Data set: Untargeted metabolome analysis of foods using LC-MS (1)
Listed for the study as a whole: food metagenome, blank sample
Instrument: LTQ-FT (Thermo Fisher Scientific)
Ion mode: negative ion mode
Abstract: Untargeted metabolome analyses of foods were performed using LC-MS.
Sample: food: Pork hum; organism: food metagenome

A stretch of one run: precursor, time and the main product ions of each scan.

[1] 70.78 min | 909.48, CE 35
S (over 30%): m/z 893.57; 892.42; 848.43; 615.42; 614.41; 456.53
M (10 to 30%): m/z 849.55; 764.65; 702.52; 613.55; 524.40; 523.55; 455.46; 436.42
W (up to 10%): m/z 703.44; 457.37; 453.32; 435.50

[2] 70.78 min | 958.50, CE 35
S (over 30%): m/z 899.54; 722.55; 574.34
M (10 to 30%): m/z 926.94; 923.03; 896.50; 839.56; 668.03; 618.69; 329.23
W (up to 10%): m/z 920.53; 881.58; 846.52; 795.87; 522.30; 502.42; 391.65; 369.17

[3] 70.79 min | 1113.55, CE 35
S (over 30%): m/z 1067.29; 1052.77; 971.43; 959.62; 957.09; 869.50; 765.69
M (10 to 30%): m/z 1050.98; 981.12; 881.76

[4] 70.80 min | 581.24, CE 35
S (over 30%): m/z 537.30; 493.38
W (up to 10%): m/z 358.32

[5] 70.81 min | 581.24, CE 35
S (over 30%): m/z 537.26; 493.36
W (up to 10%): m/z 358.34

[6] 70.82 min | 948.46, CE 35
S (over 30%): m/z 910.49; 652.38; 651.59
M (10 to 30%): m/z 917.87; 912.56; 737.88
W (up to 10%): m/z 858.81; 790.69

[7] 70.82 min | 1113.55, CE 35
S (over 30%): m/z 1067.16; 1051.77
M (10 to 30%): m/z 1015.79; 966.29; 921.36; 837.40

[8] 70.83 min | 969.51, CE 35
S (over 30%): m/z 911.48; 909.62
W (up to 10%): m/z 933.51; 932.86; 931.49; 910.51; 908.30; 789.69; 786.05; 785.13; 725.55; 703.54

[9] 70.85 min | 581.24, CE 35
S (over 30%): m/z 537.29; 493.38
W (up to 10%): m/z 563.34; 358.37

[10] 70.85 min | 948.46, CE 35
S (over 30%): m/z 717.73; 706.44; 705.07; 652.67; 508.97
M (10 to 30%): m/z 930.39; 911.73; 849.47; 703.64

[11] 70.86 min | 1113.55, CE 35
S (over 30%): m/z 1095.07; 939.48; 931.98
M (10 to 30%): m/z 1022.73; 976.43; 964.31; 779.52; 636.39

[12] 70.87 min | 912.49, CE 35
S (over 30%): m/z 894.41; 893.43; 849.48; 615.52
M (10 to 30%): m/z 853.56; 850.57; 703.88; 703.17; 616.53; 614.47; 613.49; 524.54; 457.55; 456.62; 436.40
W (up to 10%): m/z 765.43; 525.46; 437.44

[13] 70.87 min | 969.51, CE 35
S (over 30%): m/z 911.53; 909.61
M (10 to 30%): m/z 933.49; 931.48; 910.46
W (up to 10%): m/z 951.34; 851.71; 793.73; 793.07; 785.24; 693.19; 671.34; 635.00

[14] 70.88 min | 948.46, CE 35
S (over 30%): m/z 910.48; 904.79; 784.42; 705.37; 622.01
M (10 to 30%): m/z 911.51; 908.41; 866.64; 706.58; 692.27; 652.23; 651.22; 624.61
W (up to 10%): m/z 929.13

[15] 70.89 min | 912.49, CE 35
S (over 30%): m/z 894.55; 893.51; 849.40; 615.51; 614.52; 456.46
M (10 to 30%): m/z 850.56; 765.58; 704.53; 703.47; 702.60; 616.44; 525.49; 524.56; 457.41; 455.47; 437.36; 436.50

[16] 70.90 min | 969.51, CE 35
S (over 30%): m/z 909.63
M (10 to 30%): m/z 931.55; 911.44
W (up to 10%): m/z 951.18; 933.77; 918.12; 908.37; 787.71; 786.88; 785.12

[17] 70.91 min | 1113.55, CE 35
S (over 30%): m/z 1095.69; 1088.13; 1078.38; 1069.82; 1068.69; 1054.81; 990.46; 953.47; 573.38
M (10 to 30%): m/z 1096.37; 985.65; 765.19

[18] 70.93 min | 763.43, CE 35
S (over 30%): m/z 631.57; 613.40; 455.47; 435.52; 407.57
M (10 to 30%): m/z 523.39
W (up to 10%): m/z 595.55; 583.21; 555.52; 551.44; 497.63; 477.64; 467.28; 465.48; 453.34; 437.59; 423.67; 391.52

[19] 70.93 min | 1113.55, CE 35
S (over 30%): m/z 1096.48; 1046.50; 850.94
M (10 to 30%): m/z 978.41; 959.46; 940.74; 936.37; 579.52

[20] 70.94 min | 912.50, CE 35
S (over 30%): m/z 893.48; 849.48; 615.48
M (10 to 30%): m/z 894.54; 765.54; 703.53; 616.60; 614.51; 613.49; 525.52; 457.43; 456.49; 455.45
W (up to 10%): m/z 853.55; 702.83; 436.57; 408.52; 407.59

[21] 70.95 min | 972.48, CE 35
S (over 30%): m/z 909.55
M (10 to 30%): m/z 913.65; 892.52
W (up to 10%): m/z 954.76; 953.94; 936.66; 914.59; 911.95; 833.66; 775.26; 691.79

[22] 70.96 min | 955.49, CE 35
S (over 30%): m/z 936.10; 919.39; 913.19; 911.77; 873.54; 857.63; 851.67; 728.88; 726.39; 642.32; 609.56
M (10 to 30%): m/z 850.15; 809.70; 795.75; 463.04; 395.19; 329.25

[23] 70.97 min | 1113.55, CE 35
S (over 30%): m/z 1096.69; 1025.31; 999.74; 889.69; 860.66; 819.38; 621.37; 600.24; 394.52
M (10 to 30%): m/z 1077.73; 857.88

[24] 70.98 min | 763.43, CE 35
S (over 30%): m/z 631.55; 613.45; 455.43; 407.40
M (10 to 30%): m/z 551.45; 495.42; 435.50; 423.22
W (up to 10%): m/z 569.33; 525.54; 523.54; 505.51; 479.39; 463.52; 433.34; 391.35; 307.17; 290.14

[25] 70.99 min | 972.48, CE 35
S (over 30%): m/z 909.48
M (10 to 30%): m/z 892.61
W (up to 10%): m/z 934.66; 913.60; 912.75; 911.54; 910.12; 882.43; 833.55; 827.63; 681.31

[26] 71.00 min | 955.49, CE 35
S (over 30%): m/z 937.16; 893.88; 875.80; 851.50; 850.35
M (10 to 30%): m/z 935.35; 925.83; 896.39; 895.23; 881.51; 838.42; 793.73; 643.31; 627.52; 615.59; 463.23
W (up to 10%): m/z 919.43; 329.49

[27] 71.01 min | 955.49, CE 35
S (over 30%): m/z 897.39; 887.22; 852.52; 465.40
M (10 to 30%): m/z 938.61; 912.39; 876.71; 874.87; 867.47; 837.94; 835.77; 798.62; 764.35; 749.62; 522.22; 386.41
W (up to 10%): m/z 926.26; 886.26

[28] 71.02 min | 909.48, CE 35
S (over 30%): m/z 891.59; 847.56; 701.48; 613.53; 523.50; 455.53; 435.47
M (10 to 30%): m/z 763.41; 595.47; 569.53; 407.50; 391.40
W (up to 10%): m/z 745.48; 631.45; 551.53; 495.45; 453.25; 423.49

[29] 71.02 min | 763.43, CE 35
S (over 30%): m/z 631.44; 613.39; 455.37
M (10 to 30%): m/z 477.58; 435.54; 423.62; 407.45
W (up to 10%): m/z 745.34; 727.15; 705.35; 689.11; 523.35; 507.60; 495.28; 465.46; 421.23; 375.28; 307.23

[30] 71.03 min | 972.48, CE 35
S (over 30%): m/z 909.69
M (10 to 30%): m/z 892.53
W (up to 10%): m/z 954.38; 936.30; 913.53; 911.40; 723.53

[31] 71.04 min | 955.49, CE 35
S (over 30%): m/z 851.49; 850.32
M (10 to 30%): m/z 912.51; 875.77; 857.46; 795.28; 793.31
W (up to 10%): m/z 938.09; 936.64; 919.81; 911.40; 909.68; 893.94; 874.53; 862.31; 817.54; 815.33; 656.62

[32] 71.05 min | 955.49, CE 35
S (over 30%): m/z 897.49; 895.97; 876.58; 858.69; 852.48; 851.67
M (10 to 30%): m/z 919.41; 894.59; 888.82; 857.39; 826.45; 824.61; 711.25; 601.21
W (up to 10%): m/z 914.68; 850.41; 444.98; 329.31

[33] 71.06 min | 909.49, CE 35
S (over 30%): m/z 891.46; 701.49; 613.46; 455.44; 435.27
M (10 to 30%): m/z 847.52; 763.59; 719.53; 595.20; 523.56; 407.48
W (up to 10%): m/z 849.68; 631.72; 569.60; 551.48; 537.53; 453.16; 391.42

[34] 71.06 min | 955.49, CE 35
S (over 30%): m/z 939.62; 898.39; 895.71; 731.02
M (10 to 30%): m/z 911.45; 897.42; 857.55; 852.53; 835.94; 797.54; 704.96; 700.31; 631.42; 628.28; 587.73; 541.74; 525.68; 329.24

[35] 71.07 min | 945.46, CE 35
S (over 30%): m/z 909.60
W (up to 10%): m/z 865.69

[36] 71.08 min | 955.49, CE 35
S (over 30%): m/z 941.50; 934.59; 897.45; 896.26; 852.38; 851.40
M (10 to 30%): m/z 938.71; 853.60; 849.46; 796.63; 779.66; 743.41; 643.27; 625.48; 569.82; 496.48; 465.38; 329.66

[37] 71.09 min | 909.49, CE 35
S (over 30%): m/z 891.51; 847.46; 613.46; 455.42
M (10 to 30%): m/z 763.42; 745.63; 701.43; 595.30; 523.42; 435.49; 407.39
W (up to 10%): m/z 849.93; 848.39; 719.53; 569.52; 495.42; 477.54; 453.37

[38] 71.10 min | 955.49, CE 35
S (over 30%): m/z 895.76
M (10 to 30%): m/z 939.34; 926.66; 913.58; 898.57; 897.39; 877.18; 820.05; 811.29; 777.77; 731.90; 541.50; 532.35; 497.31
W (up to 10%): m/z 921.23; 846.74; 646.62; 525.44

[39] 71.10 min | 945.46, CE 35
S (over 30%): m/z 909.49
W (up to 10%): m/z 885.54; 865.56

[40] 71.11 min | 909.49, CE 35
S (over 30%): m/z 892.41; 891.45; 847.55; 614.44; 613.42; 455.37; 435.42
M (10 to 30%): m/z 851.66; 848.53; 763.58; 702.46; 701.45; 595.42; 524.56; 523.63; 456.55; 436.50; 407.43

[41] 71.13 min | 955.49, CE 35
S (over 30%): m/z 898.36; 895.72; 877.58; 801.93; 473.30
M (10 to 30%): m/z 913.65; 870.80; 864.38; 853.56; 846.19; 767.40; 743.48; 722.23; 611.42; 592.53; 524.43; 497.92; 472.61

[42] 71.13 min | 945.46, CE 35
S (over 30%): m/z 909.48
W (up to 10%): m/z 885.49

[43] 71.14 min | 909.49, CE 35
S (over 30%): m/z 892.44; 891.46; 848.45; 614.53; 613.44; 523.58; 456.46; 455.39
M (10 to 30%): m/z 847.50; 763.48; 702.45; 701.37; 595.32; 524.41; 435.51; 407.38
W (up to 10%): m/z 850.57; 596.38

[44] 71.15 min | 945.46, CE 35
S (over 30%): m/z 910.52
W (up to 10%): m/z 887.46; 866.53; 849.68; 846.77; 388.00

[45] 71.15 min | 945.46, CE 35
S (over 30%): m/z 911.69; 909.54
W (up to 10%): m/z 911.06; 903.97; 879.11; 867.78; 801.55; 757.19; 737.58; 651.53

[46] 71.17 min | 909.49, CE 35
S (over 30%): m/z 892.47; 891.44; 847.51; 701.36; 614.60; 613.44; 523.58; 455.44
M (10 to 30%): m/z 851.57; 850.68; 849.65; 848.55; 763.42; 702.51; 596.43; 456.40; 435.35
W (up to 10%): m/z 524.63

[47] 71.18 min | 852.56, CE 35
S (over 30%): m/z 792.54
W (up to 10%): m/z 793.61; 721.64

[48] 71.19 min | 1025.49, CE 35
S (over 30%): m/z 1007.23; 989.45; 981.63; 965.04; 892.77
M (10 to 30%): m/z 982.87; 978.51; 967.80; 944.58; 898.38; 761.57; 742.47; 679.82; 652.72
W (up to 10%): m/z 979.61; 743.42; 583.31; 571.73

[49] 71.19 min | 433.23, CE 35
S (over 30%): m/z 415.35
M (10 to 30%): m/z 367.25; 293.33
W (up to 10%): m/z 375.29; 357.24; 311.39; 305.19; 295.27; 175.10

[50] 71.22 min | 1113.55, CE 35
S (over 30%): m/z 1069.52; 1027.87; 1027.14; 999.59; 613.43
M (10 to 30%): m/z 1096.39; 1094.72; 1076.63; 1071.12; 1054.78; 1039.73; 1031.32; 1024.39; 895.41; 791.67; 693.40
W (up to 10%): m/z 997.41

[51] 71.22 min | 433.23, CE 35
S (over 30%): m/z 415.29
M (10 to 30%): m/z 367.37; 293.34
W (up to 10%): m/z 375.26; 357.23; 351.28; 321.27; 311.25; 305.22

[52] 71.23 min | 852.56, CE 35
S (over 30%): m/z 792.52
W (up to 10%): m/z 793.48; 721.59

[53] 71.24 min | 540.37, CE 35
S (over 30%): m/z 480.49

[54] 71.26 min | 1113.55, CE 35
S (over 30%): m/z 1095.48; 1077.38; 1075.12; 1057.68; 623.25; 621.37; 428.34
M (10 to 30%): m/z 1076.70; 620.55; 600.20

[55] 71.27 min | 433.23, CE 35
S (over 30%): m/z 415.29
M (10 to 30%): m/z 367.41; 293.31
W (up to 10%): m/z 375.41; 357.25; 311.31; 305.15; 295.33

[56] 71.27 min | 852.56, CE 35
S (over 30%): m/z 792.59

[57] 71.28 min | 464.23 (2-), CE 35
S (over 30%): m/z 753.43; 737.43; 736.33; 687.49; 673.33; 553.42; 424.87; 403.33; 391.31; 375.32; 255.25; 240.94
M (10 to 30%): m/z 777.52; 754.55; 681.35; 575.54; 554.39; 428.21

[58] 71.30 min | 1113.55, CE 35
S (over 30%): m/z 1094.54; 788.81
M (10 to 30%): m/z 1039.90; 1037.57; 1032.69; 1013.64; 929.97
W (up to 10%): m/z 1053.86; 1051.69

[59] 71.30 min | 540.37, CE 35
S (over 30%): m/z 480.41

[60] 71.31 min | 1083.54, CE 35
S (over 30%): m/z 1039.81; 1025.71; 1023.51; 1010.79; 799.22; 765.35; 461.11; 431.10
M (10 to 30%): m/z 1065.53; 1046.94; 1037.66; 1021.27; 995.09; 721.33; 637.47
W (up to 10%): m/z 967.44; 965.42
